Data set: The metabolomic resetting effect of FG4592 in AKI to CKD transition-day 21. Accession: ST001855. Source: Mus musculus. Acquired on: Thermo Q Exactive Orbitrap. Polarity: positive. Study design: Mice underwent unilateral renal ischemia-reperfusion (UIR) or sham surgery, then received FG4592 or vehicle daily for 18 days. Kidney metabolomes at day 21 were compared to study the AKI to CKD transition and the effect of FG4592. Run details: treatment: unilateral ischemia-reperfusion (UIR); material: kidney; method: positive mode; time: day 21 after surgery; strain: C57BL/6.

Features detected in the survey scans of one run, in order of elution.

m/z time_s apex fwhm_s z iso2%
180.1 766 2.4e5 11 - -
378.3 766 2.1e5 24 - -
162.1 766 2.1e5 153 - -
324.2 767 2.4e6 5 - -
166.1 767 1.5e6 17 1 -
330.3 767 1.2e6 6 - -
209.1 767 9.3e5 9 - -
330.3 767 8.8e5 6 - -
151.1 767 6.0e5 33 - -
735.4 767 5.4e5 6 - -
112.5 767 4.8e5 29 - -
282.3 767 4.1e5 18 1 -
567.3 767 3.8e5 6 1 -
576.5 767 3.6e5 35 - -
374.3 767 3.1e5 5 - -
757.4 767 3.0e5 9 - -
183.1 767 2.8e5 15 - -
752.4 767 2.7e5 6 - -
149.1 767 1.7e5 28 - -
544.3 769 3.8e5 15 - -
814.7 769 3.8e5 18 - -
133.1 769 1.9e5 9 - -
385.7 769 1.8e5 17 - -
118.1 771 3.4e6 36 - -
113.0 771 1.7e6 9 - -
104.1 771 1.1e6 20 - -
296.1 771 9.9e5 16 - -
114.1 771 9.6e5 6 - -
534.3 771 6.1e5 15 - -
306.7 771 4.7e5 13 - -
440.3 771 4.0e5 21 - -
524.8 771 3.6e5 10 1 -
310.3 771 3.5e5 9 - -
316.6 771 2.8e5 16 - -
171.1 772 1.9e6 10 - -
137.0 772 1.4e6 7 - -
991.7 772 1.1e6 10 1 15
270.3 772 7.5e5 7 - -
153.0 772 5.2e5 18 - -
506.4 772 4.7e5 10 1 -
167.0 772 2.9e5 7 - -
482.4 772 2.9e5 21 - -
326.2 772 2.8e5 9 - -
137.1 772 2.8e5 13 - -
644.4 772 2.5e5 32 - -
478.3 772 2.5e5 14 - -
523.3 772 2.4e5 20 - -
286.3 773 2.3e6 6 - -
302.3 773 1.4e6 4 - -
114.1 773 1.3e6 15 - -
306.2 773 9.6e5 15 - -
199.2 773 8.7e5 13 - -
123.1 773 8.6e5 56 - -
112.5 773 7.4e5 21 - -
402.3 773 7.1e5 10 - -
296.6 773 3.9e5 16 - -
719.5 773 3.0e5 26 - -
179.1 773 2.7e5 21 - -
124.1 773 2.5e5 10 - -
122.1 773 2.3e5 15 - -
195.1 773 1.8e5 31 - -
132.1 775 2.6e6 12 - -
526.3 775 2.3e6 63 1 9
464.3 775 1.9e6 21 1 -
137.0 775 1.8e6 7 - -
317.7 775 1.7e6 13 1 -
113.0 775 1.7e6 6 - -
171.1 775 1.3e6 134 - -
136.1 775 9.3e5 6 - -
496.4 775 6.6e5 12 - -
346.3 775 5.6e5 6 - -
146.1 775 4.3e5 12 - -
478.4 775 3.8e5 7 - -
307.1 775 3.8e5 16 - -
237.2 775 3.2e5 18 - -
496.4 775 2.9e5 10 - -
174.1 775 2.9e5 26 - -
337.3 775 2.8e5 9 - -
591.3 775 2.0e5 10 - -
225.2 776 3.7e6 6 - -
434.4 776 3.4e6 6 - -
120.0 776 1.2e6 84 - -
336.6 776 5.5e5 7 - -
339.2 776 4.6e5 6 - -
482.4 776 2.6e5 9 - -
161.0 776 2.5e5 39 - -
598.3 776 2.1e5 16 - -
401.4 778 7.9e5 7 - -
351.2 778 7.0e5 7 - -
336.3 778 6.8e5 9 - -
468.3 778 3.7e5 29 - -
784.6 778 3.5e5 16 - -
114.0 778 3.0e5 57 - -
154.1 778 2.4e5 29 - -
179.1 778 2.2e5 7 - -
101.1 779 1.8e6 16 - -
302.3 779 1.6e6 9 - -
575.5 779 1.2e6 41 1 -
583.3 779 8.7e5 6 - -
114.1 779 7.3e5 57 - -
130.1 779 6.4e5 21 - -
219.1 779 5.5e5 6 - -
110.5 779 5.1e5 12 - -
143.0 779 3.6e5 6 - -
187.1 779 2.6e5 8 - -
206.1 779 2.3e5 8 - -
301.2 779 2.3e5 6 - -
99.1 779 1.7e5 24 - -
387.2 781 3.3e6 5 - -
116.1 781 2.4e6 27 - -
166.1 781 1.6e6 12 - -
144.1 781 1.2e6 11 - -
104.1 781 8.0e5 21 - -
88.1 781 7.6e5 27 - -
116.0 781 5.1e5 77 - -
131.1 781 4.9e5 9 - -
144.1 781 4.6e5 11 - -
153.0 781 4.0e5 70 - -
572.4 781 3.9e5 12 - -
787.7 781 3.2e5 24 - -
275.3 781 3.0e5 8 - -
454.3 781 2.8e5 9 - -
555.3 781 2.7e5 21 - -
154.0 781 2.7e5 45 - -
169.1 781 2.2e5 29 - -
815.7 781 2.1e5 19 - -
99.0 781 2.0e5 12 - -
160.1 781 1.8e5 16 - -
153.1 781 1.8e5 12 - -
409.2 782 2.5e6 5 - -
137.0 782 1.3e6 20 - -
90.5 782 1.1e6 15 - -
339.2 782 8.7e5 16 - -
199.2 782 5.7e5 37 - -
738.5 782 4.6e5 12 - -
332.3 782 4.1e5 9 - -
183.1 782 2.8e5 7 - -
100.5 782 2.4e5 19 - -
241.1 782 2.4e5 5 - -
328.3 782 1.9e5 7 - -
139.1 782 1.7e5 21 - -
181.0 784 2.7e6 6 - -
360.3 784 2.4e6 6 - -
132.1 784 2.2e6 11 - -
300.3 784 1.9e6 7 1 -
171.1 784 1.7e6 9 - -
262.3 784 7.3e5 12 - -
782.6 784 6.3e5 21 - -
92.7 784 6.0e5 11 - -
319.3 784 4.3e5 7 - -
98.1 784 4.0e5 11 - -
168.0 784 3.8e5 51 - -
116.5 784 2.4e5 12 - -
771.5 784 2.0e5 7 - -
282.3 785 3.2e6 6 1 13
156.1 785 2.2e6 17 - -
301.3 785 1.2e6 6 - -
583.3 785 8.6e5 17 - -
193.0 785 5.1e5 48 - -
344.3 785 4.4e5 7 - -
228.3 785 3.5e5 6 - -
719.5 785 3.2e5 6 - -
407.2 785 3.0e5 26 - -
386.7 785 2.7e5 12 - -
525.4 785 2.6e5 19 - -
106.0 785 2.4e5 40 - -
125.1 785 2.1e5 50 - -
335.2 785 2.0e5 7 - -
295.2 787 3.4e6 6 - -
416.3 787 1.6e6 6 1 -
570.3 787 1.0e6 14 1 -
128.1 787 6.8e5 6 - -
277.2 787 4.7e5 7 - -
126.1 787 3.8e5 9 - -
787.7 787 3.7e5 6 - -
143.0 787 3.6e5 17 - -
512.4 787 3.3e5 9 - -
174.1 787 3.1e5 9 - -
122.1 787 1.7e5 20 - -
313.2 788 2.6e6 8 - -
171.1 788 1.8e6 9 - -
575.5 788 1.3e6 12 - -
527.3 788 7.1e5 12 - -
141.1 788 6.2e5 6 - -
242.2 788 3.3e5 8 - -
206.1 788 2.6e5 6 - -
187.1 788 2.6e5 8 - -
384.3 788 2.5e5 8 - -
852.6 788 2.1e5 14 - -
526.3 790 2.2e6 12 1 -
183.0 790 1.2e6 59 - -
198.0 790 1.0e6 95 - -
88.1 790 7.8e5 15 - -
639.6 790 6.6e5 5 - -
200.0 790 4.9e5 164 - -
156.0 790 4.3e5 14 - -
372.3 790 4.3e5 17 - -
130.2 790 2.9e5 12 - -
509.3 790 2.0e5 24 - -
137.1 790 1.8e5 21 - -
